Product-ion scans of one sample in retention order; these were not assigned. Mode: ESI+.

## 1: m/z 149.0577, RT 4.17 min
peaks:
- {mz: 80.9486, intensity: 5}
- {mz: 105.0332, intensity: 37}
- {mz: 122.0226, intensity: 5}
- {mz: 140.0354, intensity: 9}
- {mz: 149.0609, intensity: 100}

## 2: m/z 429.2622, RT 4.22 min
peaks:
- {mz: 84.0816, intensity: 2}
- {mz: 134.0457, intensity: 3}
- {mz: 147.1211, intensity: 3}
- {mz: 156.0510, intensity: 3}
- {mz: 173.1173, intensity: 3}
- {mz: 197.1311, intensity: 3}
- {mz: 201.0779, intensity: 4}
- {mz: 214.9649, intensity: 2}
- {mz: 231.2079, intensity: 2}
- {mz: 248.1638, intensity: 2}
- {mz: 251.1040, intensity: 3}
- {mz: 266.0674, intensity: 3}
- {mz: 271.0746, intensity: 3}
- {mz: 274.9980, intensity: 3}
- {mz: 299.0238, intensity: 4}
- {mz: 308.0266, intensity: 3}
- {mz: 309.1486, intensity: 4}
- {mz: 330.9514, intensity: 2}
- {mz: 357.7187, intensity: 3}
- {mz: 364.6856, intensity: 3}
- {mz: 371.2606, intensity: 6}
- {mz: 383.2096, intensity: 3}
- {mz: 395.0913, intensity: 3}
- {mz: 413.7254, intensity: 4}
- {mz: 426.2242, intensity: 3}
- {mz: 426.7504, intensity: 5}
- {mz: 427.1884, intensity: 3}
- {mz: 429.2629, intensity: 100}

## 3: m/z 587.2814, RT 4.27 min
peaks:
- {mz: 124.0883, intensity: 4}
- {mz: 177.1198, intensity: 4}
- {mz: 180.1043, intensity: 5}
- {mz: 212.1299, intensity: 4}
- {mz: 297.1298, intensity: 5}
- {mz: 299.1446, intensity: 6}
- {mz: 301.1526, intensity: 7}
- {mz: 316.1451, intensity: 4}
- {mz: 317.1469, intensity: 5}
- {mz: 330.1581, intensity: 4}
- {mz: 332.1711, intensity: 8}
- {mz: 337.1058, intensity: 7}
- {mz: 343.1663, intensity: 100}
- {mz: 344.1718, intensity: 28}
- {mz: 345.1734, intensity: 6}
- {mz: 346.1850, intensity: 7}
- {mz: 360.2031, intensity: 4}
- {mz: 390.1820, intensity: 10}
- {mz: 403.1823, intensity: 6}
- {mz: 404.2014, intensity: 16}
- {mz: 462.1968, intensity: 18}
- {mz: 463.2085, intensity: 27}
- {mz: 464.2155, intensity: 22}
- {mz: 465.2221, intensity: 9}
- {mz: 527.2010, intensity: 5}
- {mz: 571.2819, intensity: 4}
- {mz: 585.2744, intensity: 24}
- {mz: 587.2897, intensity: 44}

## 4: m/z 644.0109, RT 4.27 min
peaks:
- {mz: 97.0254, intensity: 7}
- {mz: 142.9386, intensity: 8}
- {mz: 145.0267, intensity: 10}
- {mz: 177.0557, intensity: 20}
- {mz: 203.1652, intensity: 7}
- {mz: 207.0287, intensity: 8}
- {mz: 236.1422, intensity: 12}
- {mz: 247.1195, intensity: 8}
- {mz: 275.0834, intensity: 8}
- {mz: 290.9937, intensity: 10}
- {mz: 295.1024, intensity: 9}
- {mz: 299.1124, intensity: 8}
- {mz: 315.9832, intensity: 7}
- {mz: 329.1074, intensity: 10}
- {mz: 363.2721, intensity: 8}
- {mz: 374.0327, intensity: 7}
- {mz: 387.8524, intensity: 8}
- {mz: 399.3346, intensity: 7}
- {mz: 441.1869, intensity: 10}
- {mz: 445.2369, intensity: 9}
- {mz: 485.1403, intensity: 9}
- {mz: 499.0186, intensity: 9}
- {mz: 527.1966, intensity: 11}
- {mz: 542.5791, intensity: 10}
- {mz: 551.1001, intensity: 7}
- {mz: 573.7149, intensity: 8}
- {mz: 594.5858, intensity: 9}
- {mz: 644.0107, intensity: 100}

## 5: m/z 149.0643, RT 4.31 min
peaks:
- {mz: 88.0799, intensity: 41}
- {mz: 91.0544, intensity: 33}
- {mz: 105.0349, intensity: 100}
- {mz: 105.9611, intensity: 19}
- {mz: 117.0413, intensity: 33}
- {mz: 125.9998, intensity: 30}
- {mz: 130.0842, intensity: 41}
- {mz: 132.0051, intensity: 23}

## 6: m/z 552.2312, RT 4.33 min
peaks:
- {mz: 141.0193, intensity: 9}
- {mz: 145.1029, intensity: 10}
- {mz: 154.9462, intensity: 9}
- {mz: 163.0799, intensity: 9}
- {mz: 176.1514, intensity: 9}
- {mz: 251.0643, intensity: 11}
- {mz: 291.1330, intensity: 13}
- {mz: 337.1090, intensity: 16}
- {mz: 395.2345, intensity: 17}
- {mz: 398.2453, intensity: 11}
- {mz: 413.2394, intensity: 68}
- {mz: 413.9385, intensity: 10}
- {mz: 415.2633, intensity: 10}
- {mz: 431.2485, intensity: 28}
- {mz: 432.2444, intensity: 16}
- {mz: 432.9164, intensity: 9}
- {mz: 490.6794, intensity: 9}
- {mz: 493.1914, intensity: 34}
- {mz: 494.1990, intensity: 11}
- {mz: 500.0616, intensity: 9}
- {mz: 511.2032, intensity: 45}
- {mz: 513.2216, intensity: 12}
- {mz: 528.9926, intensity: 8}
- {mz: 529.1499, intensity: 12}
- {mz: 529.2151, intensity: 100}
- {mz: 530.2232, intensity: 18}
- {mz: 531.2120, intensity: 9}
- {mz: 550.1761, intensity: 12}

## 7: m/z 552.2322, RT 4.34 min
peaks:
- {mz: 102.0695, intensity: 7}
- {mz: 197.0252, intensity: 6}
- {mz: 203.0502, intensity: 8}
- {mz: 215.1798, intensity: 13}
- {mz: 230.0758, intensity: 6}
- {mz: 251.1005, intensity: 6}
- {mz: 265.1074, intensity: 6}
- {mz: 299.0368, intensity: 6}
- {mz: 318.0767, intensity: 7}
- {mz: 339.2233, intensity: 9}
- {mz: 349.0814, intensity: 8}
- {mz: 371.1998, intensity: 7}
- {mz: 393.0389, intensity: 6}
- {mz: 413.2350, intensity: 63}
- {mz: 414.2420, intensity: 19}
- {mz: 415.2475, intensity: 12}
- {mz: 431.2531, intensity: 34}
- {mz: 432.2253, intensity: 6}
- {mz: 432.2610, intensity: 12}
- {mz: 449.2523, intensity: 8}
- {mz: 455.8954, intensity: 6}
- {mz: 493.1975, intensity: 27}
- {mz: 503.9983, intensity: 8}
- {mz: 511.2043, intensity: 43}
- {mz: 512.2097, intensity: 17}
- {mz: 529.1664, intensity: 12}
- {mz: 529.2137, intensity: 100}
- {mz: 530.2204, intensity: 37}

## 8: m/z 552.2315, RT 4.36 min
peaks:
- {mz: 133.1005, intensity: 8}
- {mz: 145.0109, intensity: 5}
- {mz: 149.0623, intensity: 5}
- {mz: 175.1465, intensity: 8}
- {mz: 192.8859, intensity: 5}
- {mz: 229.2074, intensity: 6}
- {mz: 233.0954, intensity: 6}
- {mz: 269.1092, intensity: 5}
- {mz: 274.9707, intensity: 6}
- {mz: 395.2366, intensity: 17}
- {mz: 395.3292, intensity: 5}
- {mz: 413.2347, intensity: 60}
- {mz: 414.2374, intensity: 20}
- {mz: 415.2357, intensity: 6}
- {mz: 431.2523, intensity: 15}
- {mz: 432.2531, intensity: 6}
- {mz: 435.3698, intensity: 5}
- {mz: 449.2615, intensity: 12}
- {mz: 493.1914, intensity: 23}
- {mz: 494.1923, intensity: 15}
- {mz: 510.5200, intensity: 6}
- {mz: 511.2071, intensity: 38}
- {mz: 515.1769, intensity: 5}
- {mz: 529.2174, intensity: 100}
- {mz: 529.4961, intensity: 5}
- {mz: 530.2186, intensity: 38}
- {mz: 531.2190, intensity: 23}
- {mz: 532.2133, intensity: 6}

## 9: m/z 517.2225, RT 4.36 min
peaks:
- {mz: 121.1012, intensity: 6}
- {mz: 130.0863, intensity: 7}
- {mz: 140.0668, intensity: 9}
- {mz: 142.9385, intensity: 100}
- {mz: 143.9941, intensity: 8}
- {mz: 185.1001, intensity: 7}
- {mz: 210.0666, intensity: 7}
- {mz: 219.0502, intensity: 8}
- {mz: 228.0136, intensity: 9}
- {mz: 230.1573, intensity: 7}
- {mz: 259.9805, intensity: 7}
- {mz: 261.0467, intensity: 7}
- {mz: 294.2544, intensity: 8}
- {mz: 350.0287, intensity: 7}
- {mz: 351.0790, intensity: 7}
- {mz: 377.0103, intensity: 11}
- {mz: 377.0533, intensity: 8}
- {mz: 384.8778, intensity: 7}
- {mz: 394.8689, intensity: 8}
- {mz: 397.2467, intensity: 8}
- {mz: 409.6850, intensity: 8}
- {mz: 441.1332, intensity: 7}
- {mz: 450.6923, intensity: 9}
- {mz: 470.8285, intensity: 7}
- {mz: 482.1055, intensity: 9}
- {mz: 485.2582, intensity: 8}
- {mz: 515.3052, intensity: 10}
- {mz: 517.2152, intensity: 58}

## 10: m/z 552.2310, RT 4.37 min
peaks:
- {mz: 136.9253, intensity: 6}
- {mz: 201.1681, intensity: 5}
- {mz: 251.0989, intensity: 7}
- {mz: 311.1638, intensity: 5}
- {mz: 322.2072, intensity: 5}
- {mz: 324.1543, intensity: 5}
- {mz: 339.1263, intensity: 5}
- {mz: 349.1707, intensity: 8}
- {mz: 358.7755, intensity: 5}
- {mz: 395.2241, intensity: 31}
- {mz: 396.2298, intensity: 10}
- {mz: 397.1456, intensity: 5}
- {mz: 413.2347, intensity: 51}
- {mz: 414.2376, intensity: 8}
- {mz: 431.2513, intensity: 30}
- {mz: 432.2481, intensity: 11}
- {mz: 493.1967, intensity: 33}
- {mz: 494.1914, intensity: 14}
- {mz: 497.1617, intensity: 6}
- {mz: 499.2608, intensity: 5}
- {mz: 511.2083, intensity: 33}
- {mz: 512.2079, intensity: 8}
- {mz: 529.2099, intensity: 100}
- {mz: 529.7098, intensity: 6}
- {mz: 530.2192, intensity: 37}
- {mz: 531.2079, intensity: 11}
- {mz: 532.5276, intensity: 5}
- {mz: 533.2278, intensity: 6}

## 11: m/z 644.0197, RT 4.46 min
peaks:
- {mz: 110.0703, intensity: 67}
- {mz: 117.0898, intensity: 47}
- {mz: 137.0990, intensity: 53}
- {mz: 157.1080, intensity: 51}
- {mz: 160.0765, intensity: 42}
- {mz: 177.0349, intensity: 47}
- {mz: 177.0608, intensity: 100}
- {mz: 185.9541, intensity: 56}
- {mz: 187.0373, intensity: 53}
- {mz: 206.1213, intensity: 47}
- {mz: 268.0730, intensity: 44}
- {mz: 269.0526, intensity: 45}
- {mz: 296.1990, intensity: 44}
- {mz: 319.2158, intensity: 47}
- {mz: 324.1517, intensity: 45}
- {mz: 331.0437, intensity: 64}
- {mz: 337.1083, intensity: 98}
- {mz: 397.2661, intensity: 51}
- {mz: 462.2041, intensity: 55}
- {mz: 504.3404, intensity: 47}
- {mz: 505.1964, intensity: 44}
- {mz: 511.2289, intensity: 49}
- {mz: 527.6862, intensity: 44}
- {mz: 546.5170, intensity: 49}
- {mz: 598.0256, intensity: 44}
- {mz: 617.0385, intensity: 51}
- {mz: 636.7731, intensity: 44}
- {mz: 642.4734, intensity: 44}

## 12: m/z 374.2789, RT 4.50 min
peaks:
- {mz: 131.0869, intensity: 2}
- {mz: 133.1024, intensity: 4}
- {mz: 145.1020, intensity: 7}
- {mz: 147.1181, intensity: 3}
- {mz: 157.1017, intensity: 3}
- {mz: 159.1172, intensity: 7}
- {mz: 171.1171, intensity: 3}
- {mz: 183.1189, intensity: 3}
- {mz: 185.1334, intensity: 5}
- {mz: 197.1349, intensity: 3}
- {mz: 199.1498, intensity: 6}
- {mz: 211.1500, intensity: 2}
- {mz: 213.1653, intensity: 7}
- {mz: 227.1445, intensity: 3}
- {mz: 227.1802, intensity: 4}
- {mz: 239.1812, intensity: 9}
- {mz: 240.1829, intensity: 3}
- {mz: 245.1546, intensity: 9}
- {mz: 247.1685, intensity: 3}
- {mz: 254.2034, intensity: 5}
- {mz: 255.2099, intensity: 3}
- {mz: 273.1852, intensity: 3}
- {mz: 319.2428, intensity: 3}
- {mz: 337.2530, intensity: 6}
- {mz: 355.2645, intensity: 100}
- {mz: 356.2678, intensity: 30}
- {mz: 357.2737, intensity: 3}
- {mz: 374.2793, intensity: 9}

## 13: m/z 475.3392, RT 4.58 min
peaks:
- {mz: 123.0575, intensity: 11}
- {mz: 137.0005, intensity: 9}
- {mz: 141.0252, intensity: 10}
- {mz: 144.0741, intensity: 10}
- {mz: 159.1113, intensity: 7}
- {mz: 161.0956, intensity: 9}
- {mz: 166.0787, intensity: 10}
- {mz: 174.1038, intensity: 9}
- {mz: 182.0580, intensity: 8}
- {mz: 192.9173, intensity: 8}
- {mz: 216.1283, intensity: 9}
- {mz: 239.1759, intensity: 12}
- {mz: 263.2578, intensity: 9}
- {mz: 271.1222, intensity: 10}
- {mz: 282.9746, intensity: 8}
- {mz: 301.1597, intensity: 11}
- {mz: 305.1257, intensity: 11}
- {mz: 311.7424, intensity: 9}
- {mz: 357.2844, intensity: 10}
- {mz: 358.2842, intensity: 8}
- {mz: 392.1592, intensity: 11}
- {mz: 403.7161, intensity: 9}
- {mz: 412.2387, intensity: 8}
- {mz: 418.8894, intensity: 8}
- {mz: 463.3287, intensity: 8}
- {mz: 472.3055, intensity: 11}
- {mz: 473.3252, intensity: 16}
- {mz: 475.3391, intensity: 100}

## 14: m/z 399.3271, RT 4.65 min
peaks:
- {mz: 107.0890, intensity: 8}
- {mz: 109.1024, intensity: 24}
- {mz: 124.0695, intensity: 8}
- {mz: 145.1012, intensity: 20}
- {mz: 147.1182, intensity: 11}
- {mz: 155.0639, intensity: 9}
- {mz: 159.1168, intensity: 12}
- {mz: 161.1339, intensity: 12}
- {mz: 169.1053, intensity: 10}
- {mz: 173.1268, intensity: 9}
- {mz: 187.1490, intensity: 15}
- {mz: 199.1559, intensity: 10}
- {mz: 213.1647, intensity: 10}
- {mz: 215.1806, intensity: 10}
- {mz: 241.1995, intensity: 15}
- {mz: 247.9101, intensity: 9}
- {mz: 267.1638, intensity: 10}
- {mz: 273.2305, intensity: 8}
- {mz: 287.2337, intensity: 9}
- {mz: 321.2614, intensity: 25}
- {mz: 347.2856, intensity: 15}
- {mz: 363.3069, intensity: 13}
- {mz: 369.0124, intensity: 11}
- {mz: 376.0972, intensity: 9}
- {mz: 381.3204, intensity: 100}
- {mz: 382.3222, intensity: 40}
- {mz: 383.2981, intensity: 60}
- {mz: 399.3217, intensity: 76}

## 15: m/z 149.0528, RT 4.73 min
peaks:
- {mz: 90.9075, intensity: 13}
- {mz: 105.0343, intensity: 100}
- {mz: 105.9569, intensity: 17}
- {mz: 132.0561, intensity: 29}
- {mz: 146.0230, intensity: 16}

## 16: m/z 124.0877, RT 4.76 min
peaks:
- {mz: 84.9627, intensity: 6}
- {mz: 124.0880, intensity: 100}

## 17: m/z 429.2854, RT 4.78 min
peaks:
- {mz: 115.0352, intensity: 9}
- {mz: 149.0651, intensity: 7}
- {mz: 157.1058, intensity: 5}
- {mz: 173.1336, intensity: 6}
- {mz: 175.0182, intensity: 7}
- {mz: 179.0041, intensity: 9}
- {mz: 190.0338, intensity: 4}
- {mz: 196.1733, intensity: 7}
- {mz: 198.9612, intensity: 6}
- {mz: 232.1231, intensity: 5}
- {mz: 246.9359, intensity: 6}
- {mz: 260.9815, intensity: 6}
- {mz: 267.1357, intensity: 6}
- {mz: 285.2360, intensity: 6}
- {mz: 318.0827, intensity: 7}
- {mz: 319.2164, intensity: 6}
- {mz: 352.0978, intensity: 7}
- {mz: 368.9624, intensity: 7}
- {mz: 387.2384, intensity: 8}
- {mz: 391.0802, intensity: 5}
- {mz: 395.0650, intensity: 8}
- {mz: 405.8787, intensity: 5}
- {mz: 411.2280, intensity: 6}
- {mz: 413.3209, intensity: 9}
- {mz: 418.0650, intensity: 5}
- {mz: 427.2007, intensity: 5}
- {mz: 427.3377, intensity: 5}
- {mz: 429.2855, intensity: 100}

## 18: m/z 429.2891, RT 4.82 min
peaks:
- {mz: 85.0678, intensity: 3}
- {mz: 149.0968, intensity: 5}
- {mz: 165.0689, intensity: 4}
- {mz: 167.0521, intensity: 7}
- {mz: 175.0764, intensity: 3}
- {mz: 181.0726, intensity: 6}
- {mz: 188.9294, intensity: 6}
- {mz: 213.1005, intensity: 5}
- {mz: 213.1530, intensity: 5}
- {mz: 253.1947, intensity: 6}
- {mz: 271.0916, intensity: 4}
- {mz: 276.1385, intensity: 4}
- {mz: 279.2013, intensity: 5}
- {mz: 286.2443, intensity: 4}
- {mz: 288.0700, intensity: 5}
- {mz: 289.2534, intensity: 3}
- {mz: 308.2097, intensity: 3}
- {mz: 310.1153, intensity: 4}
- {mz: 334.0696, intensity: 4}
- {mz: 343.0545, intensity: 4}
- {mz: 344.9672, intensity: 8}
- {mz: 346.1548, intensity: 4}
- {mz: 367.3060, intensity: 5}
- {mz: 395.3166, intensity: 3}
- {mz: 399.0821, intensity: 5}
- {mz: 413.3073, intensity: 6}
- {mz: 427.3477, intensity: 5}
- {mz: 429.2834, intensity: 100}

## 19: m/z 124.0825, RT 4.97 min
peaks:
- {mz: 107.0615, intensity: 100}
- {mz: 109.0697, intensity: 88}
- {mz: 113.9633, intensity: 65}

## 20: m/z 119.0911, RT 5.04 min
peaks:
- {mz: 100.1162, intensity: 100}

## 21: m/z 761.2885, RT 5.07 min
peaks:
- {mz: 140.0713, intensity: 8}
- {mz: 142.9455, intensity: 5}
- {mz: 184.0776, intensity: 5}
- {mz: 220.0204, intensity: 5}
- {mz: 226.1076, intensity: 5}
- {mz: 227.1107, intensity: 7}
- {mz: 236.0549, intensity: 6}
- {mz: 239.1310, intensity: 6}
- {mz: 241.1315, intensity: 14}
- {mz: 242.1443, intensity: 8}
- {mz: 281.1314, intensity: 6}
- {mz: 297.1311, intensity: 12}
- {mz: 299.1402, intensity: 100}
- {mz: 300.1520, intensity: 11}
- {mz: 301.1508, intensity: 11}
- {mz: 315.8681, intensity: 5}
- {mz: 375.6578, intensity: 7}
- {mz: 451.2475, intensity: 5}
- {mz: 470.2446, intensity: 5}
- {mz: 475.1155, intensity: 6}
- {mz: 475.1738, intensity: 93}
- {mz: 476.1136, intensity: 6}
- {mz: 476.1740, intensity: 12}
- {mz: 477.1877, intensity: 9}
- {mz: 584.2192, intensity: 8}
- {mz: 652.9911, intensity: 5}
- {mz: 734.0537, intensity: 5}
- {mz: 759.2833, intensity: 6}

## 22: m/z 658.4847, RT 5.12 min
peaks:
- {mz: 99.0812, intensity: 12}
- {mz: 110.0692, intensity: 5}
- {mz: 115.0756, intensity: 5}
- {mz: 117.0922, intensity: 100}
- {mz: 118.0977, intensity: 5}
- {mz: 119.0958, intensity: 8}
- {mz: 132.9228, intensity: 6}
- {mz: 136.0077, intensity: 8}
- {mz: 175.1335, intensity: 33}
- {mz: 176.1362, intensity: 6}
- {mz: 226.1151, intensity: 5}
- {mz: 233.1714, intensity: 29}
- {mz: 234.1773, intensity: 5}
- {mz: 237.1089, intensity: 5}
- {mz: 269.1721, intensity: 8}
- {mz: 270.2256, intensity: 5}
- {mz: 291.2193, intensity: 27}
- {mz: 293.2322, intensity: 5}
- {mz: 303.9965, intensity: 6}
- {mz: 343.3325, intensity: 6}
- {mz: 349.2634, intensity: 15}
- {mz: 351.0061, intensity: 5}
- {mz: 449.3078, intensity: 8}
- {mz: 454.6831, intensity: 5}
- {mz: 497.1061, intensity: 6}
- {mz: 612.1689, intensity: 8}
- {mz: 640.7637, intensity: 8}
- {mz: 658.4891, intensity: 11}

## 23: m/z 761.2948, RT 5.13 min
peaks:
- {mz: 168.0830, intensity: 7}
- {mz: 197.1146, intensity: 9}
- {mz: 227.1164, intensity: 11}
- {mz: 240.1225, intensity: 6}
- {mz: 241.1333, intensity: 10}
- {mz: 271.1537, intensity: 19}
- {mz: 272.1234, intensity: 6}
- {mz: 283.1500, intensity: 7}
- {mz: 299.1405, intensity: 86}
- {mz: 300.1481, intensity: 11}
- {mz: 302.1172, intensity: 6}
- {mz: 341.1650, intensity: 6}
- {mz: 352.0506, intensity: 7}
- {mz: 365.2440, intensity: 7}
- {mz: 374.9734, intensity: 6}
- {mz: 385.4703, intensity: 7}
- {mz: 429.1722, intensity: 6}
- {mz: 457.1469, intensity: 7}
- {mz: 464.8570, intensity: 6}
- {mz: 475.1753, intensity: 100}
- {mz: 476.1632, intensity: 12}
- {mz: 476.1872, intensity: 10}
- {mz: 477.1714, intensity: 7}
- {mz: 584.2715, intensity: 7}
- {mz: 587.0188, intensity: 7}
- {mz: 685.3777, intensity: 6}
- {mz: 696.0879, intensity: 6}
- {mz: 740.7124, intensity: 6}

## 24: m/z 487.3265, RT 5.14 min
peaks:
- {mz: 135.1211, intensity: 6}
- {mz: 161.0038, intensity: 7}
- {mz: 162.1113, intensity: 6}
- {mz: 186.0105, intensity: 9}
- {mz: 192.0453, intensity: 7}
- {mz: 193.0892, intensity: 7}
- {mz: 205.0868, intensity: 9}
- {mz: 269.1144, intensity: 7}
- {mz: 274.1413, intensity: 7}
- {mz: 275.2104, intensity: 7}
- {mz: 299.1427, intensity: 7}
- {mz: 315.1685, intensity: 7}
- {mz: 337.0844, intensity: 7}
- {mz: 340.9527, intensity: 7}
- {mz: 345.0826, intensity: 7}
- {mz: 366.9922, intensity: 7}
- {mz: 386.0149, intensity: 9}
- {mz: 403.2136, intensity: 7}
- {mz: 409.2206, intensity: 9}
- {mz: 411.1992, intensity: 9}
- {mz: 429.2119, intensity: 11}
- {mz: 431.2493, intensity: 15}
- {mz: 446.9944, intensity: 7}
- {mz: 447.1824, intensity: 10}
- {mz: 447.2175, intensity: 13}
- {mz: 465.2284, intensity: 9}
- {mz: 484.2928, intensity: 10}
- {mz: 487.3259, intensity: 100}

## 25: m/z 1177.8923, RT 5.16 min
peaks:
- {mz: 135.1182, intensity: 1}
- {mz: 175.1512, intensity: 1}
- {mz: 181.1234, intensity: 1}
- {mz: 189.1651, intensity: 1}
- {mz: 195.1381, intensity: 2}
- {mz: 207.1391, intensity: 1}
- {mz: 215.1819, intensity: 2}
- {mz: 221.1566, intensity: 1}
- {mz: 243.2129, intensity: 1}
- {mz: 247.1719, intensity: 2}
- {mz: 257.2309, intensity: 1}
- {mz: 261.1866, intensity: 1}
- {mz: 275.2038, intensity: 3}
- {mz: 339.2720, intensity: 4}
- {mz: 340.2744, intensity: 1}
- {mz: 357.2821, intensity: 100}
- {mz: 358.2843, intensity: 26}
- {mz: 359.2882, intensity: 3}
- {mz: 375.2923, intensity: 11}
- {mz: 376.2958, intensity: 2}
- {mz: 393.3045, intensity: 2}
- {mz: 749.5778, intensity: 1}
- {mz: 767.5885, intensity: 1}
- {mz: 785.5978, intensity: 26}
- {mz: 786.6010, intensity: 12}
- {mz: 787.6060, intensity: 3}

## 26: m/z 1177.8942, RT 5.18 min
peaks:
- {mz: 161.1349, intensity: 1}
- {mz: 175.1485, intensity: 2}
- {mz: 181.1218, intensity: 2}
- {mz: 195.1392, intensity: 2}
- {mz: 201.1641, intensity: 2}
- {mz: 215.1832, intensity: 2}
- {mz: 229.1958, intensity: 1}
- {mz: 247.1710, intensity: 1}
- {mz: 275.2021, intensity: 2}
- {mz: 339.2695, intensity: 4}
- {mz: 357.2814, intensity: 100}
- {mz: 358.2841, intensity: 26}
- {mz: 359.2901, intensity: 3}
- {mz: 375.2932, intensity: 12}
- {mz: 376.2982, intensity: 3}
- {mz: 393.3020, intensity: 1}
- {mz: 749.5880, intensity: 2}
- {mz: 750.5813, intensity: 1}
- {mz: 767.5909, intensity: 1}
- {mz: 785.5985, intensity: 37}
- {mz: 786.6021, intensity: 19}
- {mz: 787.5997, intensity: 4}

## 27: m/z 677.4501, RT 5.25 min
peaks:
- {mz: 102.0732, intensity: 5}
- {mz: 136.9231, intensity: 4}
- {mz: 163.0721, intensity: 4}
- {mz: 198.9384, intensity: 4}
- {mz: 209.1198, intensity: 4}
- {mz: 211.9709, intensity: 4}
- {mz: 242.0264, intensity: 5}
- {mz: 317.0586, intensity: 4}
- {mz: 336.1932, intensity: 4}
- {mz: 337.1051, intensity: 11}
- {mz: 344.1624, intensity: 4}
- {mz: 365.1452, intensity: 25}
- {mz: 366.1523, intensity: 4}
- {mz: 393.1550, intensity: 4}
- {mz: 398.1320, intensity: 4}
- {mz: 447.2875, intensity: 4}
- {mz: 451.0612, intensity: 4}
- {mz: 459.3411, intensity: 5}
- {mz: 478.8028, intensity: 5}
- {mz: 513.2546, intensity: 5}
- {mz: 519.2637, intensity: 4}
- {mz: 536.5463, intensity: 5}
- {mz: 583.3220, intensity: 4}
- {mz: 598.2841, intensity: 4}
- {mz: 601.9437, intensity: 4}
- {mz: 656.1436, intensity: 4}
- {mz: 675.5087, intensity: 10}
- {mz: 677.4466, intensity: 100}

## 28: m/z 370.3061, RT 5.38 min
peaks:
- {mz: 85.0284, intensity: 100}
- {mz: 95.0842, intensity: 24}
- {mz: 97.0650, intensity: 24}
- {mz: 100.0818, intensity: 36}
- {mz: 109.1004, intensity: 58}
- {mz: 125.0948, intensity: 28}
- {mz: 153.0891, intensity: 27}
- {mz: 157.0982, intensity: 24}
- {mz: 160.0452, intensity: 23}
- {mz: 192.1100, intensity: 24}
- {mz: 243.1223, intensity: 25}
- {mz: 247.9293, intensity: 20}
- {mz: 254.9381, intensity: 26}
- {mz: 261.9997, intensity: 29}
- {mz: 263.8928, intensity: 20}
- {mz: 263.9595, intensity: 21}
- {mz: 264.1772, intensity: 21}
- {mz: 268.2720, intensity: 49}
- {mz: 269.0566, intensity: 30}
- {mz: 270.0922, intensity: 21}
- {mz: 278.0717, intensity: 43}
- {mz: 290.9228, intensity: 28}
- {mz: 298.7658, intensity: 30}
- {mz: 311.2221, intensity: 60}
- {mz: 326.0634, intensity: 28}
- {mz: 337.7093, intensity: 35}
- {mz: 360.0089, intensity: 20}
- {mz: 365.1189, intensity: 30}

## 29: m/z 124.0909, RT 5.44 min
peaks:
- {mz: 82.9817, intensity: 5}
- {mz: 84.0460, intensity: 7}
- {mz: 90.9501, intensity: 5}
- {mz: 124.0869, intensity: 100}

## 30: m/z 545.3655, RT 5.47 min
peaks:
- {mz: 119.0852, intensity: 4}
- {mz: 146.0828, intensity: 10}
- {mz: 151.1126, intensity: 5}
- {mz: 156.0807, intensity: 5}
- {mz: 180.1664, intensity: 6}
- {mz: 198.9371, intensity: 4}
- {mz: 232.8361, intensity: 4}
- {mz: 235.1113, intensity: 5}
- {mz: 251.1340, intensity: 4}
- {mz: 264.9270, intensity: 5}
- {mz: 299.2595, intensity: 8}
- {mz: 337.1159, intensity: 5}
- {mz: 368.9419, intensity: 4}
- {mz: 377.0338, intensity: 4}
- {mz: 378.1030, intensity: 5}
- {mz: 403.1249, intensity: 5}
- {mz: 424.3105, intensity: 5}
- {mz: 439.8442, intensity: 4}
- {mz: 444.2372, intensity: 4}
- {mz: 461.1299, intensity: 4}
- {mz: 478.0386, intensity: 5}
- {mz: 488.0414, intensity: 4}
- {mz: 501.1123, intensity: 5}
- {mz: 507.0400, intensity: 5}
- {mz: 511.2049, intensity: 4}
- {mz: 538.5801, intensity: 5}
- {mz: 543.2920, intensity: 8}
- {mz: 545.3694, intensity: 100}

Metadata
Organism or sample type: Homo sapiens
Acquired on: impact
Run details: clinical group: healthy; time: day 0; extract: ethanol-water (9:1); material: feces; method: C18 reverse phase, ESI positive, Maxis Impact HD
Data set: Malawi Legume Study
Keywords: Stool, metabolomics
